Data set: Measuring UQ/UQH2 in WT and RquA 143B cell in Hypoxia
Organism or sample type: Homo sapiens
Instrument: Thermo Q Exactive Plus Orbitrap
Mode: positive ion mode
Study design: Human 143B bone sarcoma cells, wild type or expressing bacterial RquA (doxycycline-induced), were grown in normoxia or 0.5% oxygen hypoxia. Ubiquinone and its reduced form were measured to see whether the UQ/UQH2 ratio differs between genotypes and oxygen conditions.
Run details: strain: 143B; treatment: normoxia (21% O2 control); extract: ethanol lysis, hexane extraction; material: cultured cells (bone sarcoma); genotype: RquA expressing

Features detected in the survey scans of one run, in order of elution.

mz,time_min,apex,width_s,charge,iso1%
741.555,2.19,4.9e4,18,-,-
852.676,2.19,4.4e4,5,-,-
728.556,2.19,5.7e4,14,-,-
737.579,2.19,1.2e5,58,-,-
829.721,2.19,4.4e4,7,-,-
654.556,2.19,3.8e4,10,-,-
861.624,2.19,3.3e4,3,-,-
761.304,2.19,3.3e4,4,-,-
630.549,2.19,4.3e4,5,-,-
675.467,2.19,3.2e4,1,-,-
848.664,2.20,8.6e4,11,-,-
724.520,2.20,4.5e4,9,-,-
761.370,2.20,3.2e4,4,-,-
734.356,2.20,3.1e4,1,-,-
664.446,2.20,1.4e5,0,-,-
685.438,2.20,1.1e5,1,-,-
647.454,2.20,8.6e4,1,1,52
680.486,2.20,5.9e4,1,1,58
631.631,2.20,4.3e4,1,-,-
846.641,2.21,4.1e4,2,-,-
761.369,2.21,3.2e4,3,-,-
889.579,2.22,4.4e4,2,-,-
856.587,2.22,5.2e4,1,-,-
723.615,2.22,5.8e4,3,-,-
849.656,2.22,4.4e4,2,-,-
630.549,2.23,4.0e4,5,-,-
679.416,2.23,3.8e4,3,-,-
675.462,2.23,8.5e4,3,1,29
738.553,2.23,4.2e4,1,-,-
805.568,2.24,3.3e4,2,-,-
858.608,2.24,4.5e4,9,-,-
846.657,2.24,3.9e4,4,-,-
844.645,2.25,3.0e4,4,-,-
861.640,2.25,4.1e4,2,-,-
905.597,2.25,6.6e4,27,-,-
889.579,2.25,4.8e4,2,-,-
733.589,2.26,1.3e5,32,-,-
664.529,2.26,5.6e4,5,-,-
849.665,2.26,4.4e4,3,-,-
907.606,2.26,3.4e4,33,-,-
630.635,2.27,4.5e4,2,-,-
723.597,2.27,4.4e4,1,-,-
701.409,2.27,1.0e5,1,-,-
829.721,2.27,3.6e4,2,-,-
840.650,2.28,1.4e5,1,-,-
761.369,2.28,3.6e4,6,-,-
889.565,2.29,4.6e4,3,-,-
858.591,2.29,4.3e4,6,-,-
765.585,2.29,4.5e4,1,-,-
880.592,2.29,3.5e4,20,-,-
791.626,2.30,8.5e4,8,-,-
866.682,2.30,5.8e4,14,-,-
723.617,2.30,5.8e4,4,-,-
803.646,2.30,5.3e4,11,-,-
829.705,2.30,4.4e4,7,-,-
861.642,2.30,3.4e4,2,-,-
723.597,2.30,4.7e4,1,-,-
760.361,2.30,7.8e4,3,-,-
869.692,2.30,3.0e4,1,-,-
829.723,2.31,4.2e4,2,-,-
849.674,2.31,3.7e4,4,-,-
851.685,2.31,4.8e4,14,-,-
630.634,2.32,3.1e4,3,-,-
760.877,2.32,4.4e4,1,-,-
911.563,2.32,3.0e4,16,-,-
802.655,2.33,1.1e5,1,-,-
791.626,2.33,6.8e4,1,-,-
741.547,2.33,3.7e4,2,-,-
688.536,2.33,3.5e4,7,-,-
829.558,2.33,3.3e4,5,-,-
846.638,2.33,3.2e4,7,-,-
728.549,2.33,4.6e4,4,-,-
724.520,2.33,4.7e4,7,-,-
804.574,2.33,4.7e4,8,1,69
647.456,2.34,8.4e4,2,1,52
760.877,2.34,5.1e4,7,-,-
680.490,2.35,3.3e4,4,-,-
861.624,2.35,3.1e4,2,-,-
630.623,2.35,4.1e4,5,-,-
731.574,2.35,8.9e4,2,-,-
740.544,2.35,7.8e4,1,-,-
765.573,2.35,4.7e4,1,-,-
882.596,2.35,3.7e4,2,-,-
830.550,2.35,3.6e4,2,-,-
761.303,2.35,3.5e4,9,-,-
761.477,2.36,5.6e4,9,-,-
731.562,2.36,8.6e4,5,-,-
664.535,2.36,4.3e4,1,-,-
746.326,2.36,3.6e4,18,-,-
852.672,2.36,4.6e4,1,-,-
860.620,2.37,5.1e4,1,-,-
688.538,2.37,3.4e4,14,-,-
728.558,2.37,4.8e4,4,-,-
888.572,2.37,3.4e4,2,-,-
680.483,2.37,4.0e4,2,-,-
858.608,2.38,3.6e4,1,-,-
888.555,2.38,3.1e4,2,-,-
791.625,2.39,7.6e4,1,-,-
664.531,2.39,5.4e4,5,-,-
828.699,2.40,3.9e4,4,-,-
610.592,2.40,7.7e4,2,-,-
633.640,2.40,7.5e4,3,-,-
647.457,2.40,7.1e4,1,-,-
600.606,2.40,3.7e4,5,-,-
631.630,2.41,3.8e4,1,-,-
640.638,2.41,3.7e4,3,1,39
852.681,2.41,3.8e4,2,-,-
849.673,2.41,4.2e4,5,-,-
687.546,2.41,6.2e4,16,-,-
630.620,2.41,4.6e4,1,-,-
724.528,2.41,3.9e4,3,-,-
738.540,2.41,3.4e4,2,-,-
829.704,2.41,3.2e4,3,-,-
889.569,2.42,4.8e4,10,-,-
861.635,2.42,3.3e4,1,-,-
803.644,2.42,4.4e4,3,-,-
738.550,2.42,3.1e4,1,-,-
728.547,2.43,4.8e4,1,-,-
804.572,2.43,4.2e4,2,-,-
858.608,2.43,4.2e4,2,-,-
852.681,2.43,3.9e4,2,-,-
760.469,2.43,1.3e5,20,-,-
844.628,2.43,5.1e4,1,-,-
860.502,2.43,3.9e4,11,-,-
741.552,2.43,4.3e4,6,-,-
630.626,2.44,6.9e4,1,-,-
685.438,2.44,4.2e4,1,-,-
733.588,2.45,1.1e5,3,-,-
696.540,2.45,5.0e4,5,-,-
829.713,2.45,3.4e4,1,-,-
888.555,2.45,4.0e4,2,-,-
849.676,2.45,3.8e4,1,-,-
714.543,2.45,1.1e5,13,-,-
611.539,2.45,3.1e4,3,-,-
828.699,2.46,3.8e4,2,-,-
664.446,2.46,1.1e5,1,-,-
647.459,2.46,1.1e5,1,1,51
681.490,2.46,3.0e4,1,-,-
760.471,2.47,1.2e5,1,-,-
844.627,2.47,6.0e4,1,-,-
846.657,2.47,4.3e4,1,-,-
804.576,2.47,4.6e4,1,-,-
731.574,2.47,9.2e4,6,-,-
715.548,2.47,5.8e4,12,-,-
765.573,2.47,4.2e4,1,-,-
805.572,2.47,3.7e4,5,-,-
751.546,2.47,3.1e4,6,-,-
760.360,2.48,7.1e4,1,-,-
724.528,2.48,4.5e4,4,-,-
889.583,2.48,4.1e4,6,-,-
647.458,2.49,6.5e4,1,-,-
701.407,2.49,3.3e4,1,-,-
829.701,2.49,3.7e4,5,-,-
728.538,2.50,6.6e4,1,-,-
844.640,2.50,6.4e4,6,-,-
724.519,2.50,5.2e4,8,-,-
731.562,2.51,8.6e4,2,-,-
828.683,2.51,3.6e4,1,-,-
611.539,2.51,3.0e4,2,-,-
765.597,2.51,4.5e4,1,-,-
740.551,2.52,1.3e5,14,-,-
854.575,2.52,3.4e4,1,-,-
861.622,2.52,4.1e4,4,-,-
647.456,2.52,1.3e5,1,1,44
701.409,2.52,1.1e5,1,-,-
630.623,2.52,1.1e5,1,-,-
680.485,2.52,7.6e4,1,-,-
825.659,2.52,9.0e4,80,-,-
728.526,2.52,7.9e4,2,-,-
848.668,2.54,9.9e4,73,-,-
852.670,2.54,4.3e4,3,1,70
729.545,2.54,4.2e4,9,-,-
888.643,2.54,3.6e4,1,-,-
678.538,2.54,5.1e4,1,-,-
847.641,2.54,3.7e4,4,-,-
885.579,2.54,3.4e4,2,-,-
858.607,2.54,6.0e4,7,-,-
802.645,2.54,1.4e5,35,1,50
868.685,2.54,5.8e4,7,-,-
828.680,2.54,3.9e4,3,-,-
829.699,2.54,3.8e4,4,-,-
859.590,2.54,3.6e4,6,-,-
630.630,2.55,1.0e5,1,-,-
601.521,2.55,4.6e4,1,-,-
685.436,2.55,3.0e4,2,-,-
867.667,2.55,3.1e4,14,-,-
733.581,2.55,1.3e5,4,-,-
761.481,2.55,7.0e4,7,-,-
866.679,2.55,6.6e4,14,-,-
851.687,2.55,5.5e4,10,-,-
830.562,2.55,5.2e4,20,-,-
805.568,2.55,3.6e4,7,-,-
855.572,2.55,3.2e4,3,-,-
860.639,2.55,1.0e5,7,-,-
828.532,2.55,1.0e5,6,-,-
731.573,2.55,9.3e4,15,-,-
760.301,2.55,9.1e4,118,-,-
728.531,2.55,8.7e4,5,-,-
846.647,2.55,7.2e4,10,-,-
856.586,2.55,6.9e4,7,-,-
723.599,2.55,5.6e4,6,-,-
765.586,2.55,4.3e4,1,-,-
829.563,2.55,3.9e4,1,-,-
734.301,2.55,3.8e4,34,-,-
781.586,2.55,1.2e5,2,-,-
741.556,2.55,6.4e4,9,-,-
726.549,2.55,6.1e4,17,-,-
664.531,2.55,5.8e4,7,-,-
607.457,2.55,4.9e4,19,-,-
826.680,2.56,9.7e4,34,-,-
731.563,2.56,8.2e4,1,-,-
829.549,2.56,5.5e4,5,-,-
738.548,2.56,4.1e4,5,-,-
850.674,2.56,9.4e4,100,-,-
760.360,2.56,9.3e4,3,1,45
861.636,2.56,5.3e4,2,-,-
746.326,2.56,4.1e4,1,-,-
630.551,2.56,3.6e4,1,-,-
854.573,2.56,3.7e4,2,-,-
857.582,2.56,3.5e4,9,-,-
606.450,2.57,1.2e5,17,-,-
887.562,2.57,8.4e4,67,-,-
885.595,2.57,3.5e4,2,-,-
886.616,2.57,3.2e4,2,-,-
829.708,2.57,3.8e4,3,-,-
791.623,2.58,1.1e5,5,-,-
664.442,2.58,1.0e5,0,-,-
760.876,2.58,6.5e4,2,-,-
647.457,2.58,5.8e4,1,-,-
604.529,2.58,5.5e4,2,-,-
861.622,2.58,4.0e4,5,-,-
738.551,2.58,3.7e4,6,-,-
860.618,2.59,6.6e4,3,-,-
716.557,2.59,4.4e4,13,-,-
909.552,2.59,3.0e4,3,-,-
728.541,2.59,6.8e4,2,1,47
888.556,2.59,3.6e4,1,-,-
733.571,2.59,1.3e5,4,-,-
630.621,2.60,1.4e5,1,1,43
633.638,2.60,1.0e5,1,-,-
601.521,2.60,5.0e4,1,-,-
849.671,2.61,5.2e4,11,-,-
803.649,2.61,5.1e4,6,-,-
868.689,2.61,4.5e4,1,-,-
678.538,2.61,6.5e4,2,-,-
604.527,2.61,5.5e4,16,-,-
804.569,2.61,5.1e4,7,-,-
723.532,2.61,4.9e4,3,-,-
889.579,2.61,4.0e4,3,-,-
828.679,2.61,3.5e4,5,-,-
664.534,2.62,4.4e4,7,-,-
630.544,2.62,3.8e4,11,-,-
886.612,2.62,4.3e4,5,-,-
851.665,2.62,4.7e4,3,-,-
829.695,2.62,3.9e4,3,-,-
884.609,2.63,1.4e5,6,1,53
845.623,2.63,1.2e5,8,-,-
724.522,2.63,6.5e4,7,-,-
888.553,2.63,4.6e4,1,-,-
655.553,2.63,3.5e4,5,-,-
664.455,2.63,5.2e4,5,-,-
858.591,2.63,3.8e4,3,-,-
631.630,2.64,3.3e4,1,-,-
905.597,2.65,5.6e4,14,-,-
860.620,2.65,5.0e4,2,-,-
741.551,2.65,4.0e4,13,-,-
852.678,2.65,4.4e4,3,-,-
672.542,2.65,1.5e5,5,1,42
909.555,2.66,3.1e4,7,-,-
860.500,2.66,3.6e4,4,-,-
829.707,2.67,4.1e4,6,-,-
654.534,2.67,6.4e4,6,1,58
678.539,2.67,5.6e4,1,-,-
868.684,2.67,4.7e4,4,-,-
911.561,2.67,3.1e4,16,-,-
760.358,2.67,7.7e4,7,-,-
655.553,2.67,3.4e4,2,-,-
678.555,2.68,6.0e4,3,-,-
828.702,2.68,4.1e4,1,-,-
791.624,2.68,7.7e4,1,-,-
851.686,2.68,4.5e4,4,-,-
761.480,2.68,6.4e4,10,-,-
765.561,2.68,3.8e4,1,-,-
828.552,2.68,5.1e4,2,-,-
888.558,2.68,3.7e4,1,-,-
860.645,2.69,6.0e4,1,-,-
611.540,2.69,4.2e4,19,-,-
828.681,2.69,4.0e4,6,-,-
849.679,2.69,3.7e4,1,-,-
601.522,2.69,7.2e4,1,-,-
889.580,2.69,5.0e4,4,-,-
856.582,2.70,3.6e4,15,-,-
717.557,2.70,4.7e4,6,-,-
805.561,2.70,3.6e4,3,-,-
849.662,2.70,4.4e4,2,-,-
805.565,2.70,3.4e4,13,-,-
746.326,2.71,3.3e4,3,-,-
852.671,2.71,4.2e4,3,-,-
714.552,2.71,4.2e4,2,-,-
851.670,2.71,4.1e4,1,-,-
600.607,2.71,3.5e4,3,-,-
869.686,2.71,3.2e4,38,-,-
828.531,2.72,5.9e4,1,-,-
888.571,2.72,3.8e4,1,-,-
661.528,2.72,3.5e4,6,-,-
734.301,2.72,3.5e4,6,-,-
664.537,2.72,4.4e4,3,-,-
845.630,2.72,3.2e4,1,-,-
728.535,2.72,8.7e4,1,-,-
860.621,2.72,5.0e4,2,-,-
761.366,2.73,4.0e4,37,-,-
664.450,2.73,3.4e4,1,-,-
760.470,2.73,1.4e5,5,-,-
761.303,2.73,4.2e4,52,-,-
849.655,2.74,3.9e4,2,-,-
765.571,2.74,3.6e4,2,-,-
678.542,2.74,5.5e4,1,-,-
892.680,2.74,3.9e4,50,-,-
694.571,2.74,6.0e4,22,-,-
852.682,2.74,4.4e4,2,-,-
851.686,2.74,4.4e4,2,-,-
858.604,2.74,4.6e4,4,-,-
854.573,2.74,3.0e4,2,-,-
664.459,2.75,6.7e4,2,-,-
844.639,2.75,5.7e4,6,-,-
802.640,2.75,1.3e5,3,1,41
724.538,2.75,1.2e5,25,-,-
828.703,2.75,4.4e4,1,1,78
632.466,2.75,3.8e4,15,-,-
846.653,2.75,4.5e4,5,-,-
888.571,2.75,3.5e4,1,-,-
828.554,2.75,5.8e4,5,-,-
654.553,2.76,3.0e4,11,-,-
680.486,2.76,3.0e4,2,-,-
791.625,2.76,7.9e4,1,-,-
860.644,2.76,5.5e4,7,-,-
852.669,2.76,4.2e4,2,-,-
804.572,2.76,5.1e4,3,-,-
647.457,2.77,1.3e5,2,1,60
680.472,2.77,5.0e4,3,-,-
613.616,2.78,9.1e4,2,-,-
715.476,2.79,3.2e4,3,-,-
681.487,2.79,3.0e4,3,-,-
722.535,2.79,1.4e5,8,-,-
846.654,2.79,4.3e4,1,-,-
760.360,2.80,9.2e4,6,-,-
725.538,2.80,4.6e4,25,-,-
802.645,2.80,1.2e5,7,-,-
791.623,2.80,7.0e4,5,-,-
714.471,2.80,6.7e4,2,-,-
715.462,2.80,3.7e4,1,-,-
731.574,2.80,6.9e4,19,-,-
804.559,2.81,4.0e4,1,-,-
829.560,2.81,3.6e4,4,-,-
830.555,2.81,3.2e4,1,-,-
760.877,2.82,4.6e4,1,-,-
852.669,2.82,3.8e4,1,-,-
803.645,2.82,4.2e4,3,-,-
858.611,2.82,4.0e4,2,-,-
741.555,2.82,3.6e4,12,-,-
765.593,2.82,3.0e4,3,-,-
826.683,2.83,6.0e4,1,-,-
828.555,2.83,5.1e4,1,-,-
701.308,2.83,3.0e4,2,-,-
731.564,2.84,5.8e4,1,-,-
852.668,2.84,3.4e4,2,-,-
680.558,2.84,7.8e4,6,1,38
840.638,2.84,1.1e5,1,-,-
829.704,2.84,4.0e4,6,-,-
804.568,2.85,4.2e4,1,-,-
828.680,2.85,3.0e4,2,-,-
846.650,2.85,4.1e4,6,-,-
751.545,2.85,3.0e4,6,-,-
651.406,2.85,3.4e4,4,1,58
741.550,2.85,3.5e4,1,-,-
828.554,2.86,4.2e4,1,-,-
858.613,2.86,4.9e4,13,-,-
852.680,2.86,4.0e4,4,-,-
717.559,2.86,3.1e4,10,-,-
746.326,2.86,3.3e4,11,-,-
728.524,2.87,1.1e5,1,-,-
765.594,2.88,3.0e4,1,-,-
631.638,2.89,3.9e4,3,-,-
866.679,2.89,5.9e4,24,-,-
828.700,2.89,4.0e4,1,-,-
761.482,2.89,6.3e4,10,-,-
860.620,2.89,5.0e4,5,-,-
844.636,2.89,4.4e4,3,-,-
852.676,2.90,4.1e4,2,-,-
828.681,2.90,3.7e4,4,-,-
604.523,2.90,5.3e4,2,-,-
854.569,2.90,3.5e4,3,-,-
791.623,2.91,7.0e4,4,-,-
851.684,2.91,4.1e4,10,-,-
867.669,2.91,3.3e4,7,-,-
840.657,2.91,1.5e5,9,-,-
804.554,2.91,5.3e4,1,-,-
849.668,2.91,4.3e4,10,-,-
846.632,2.91,3.1e4,4,-,-
701.466,2.91,5.4e4,3,-,-
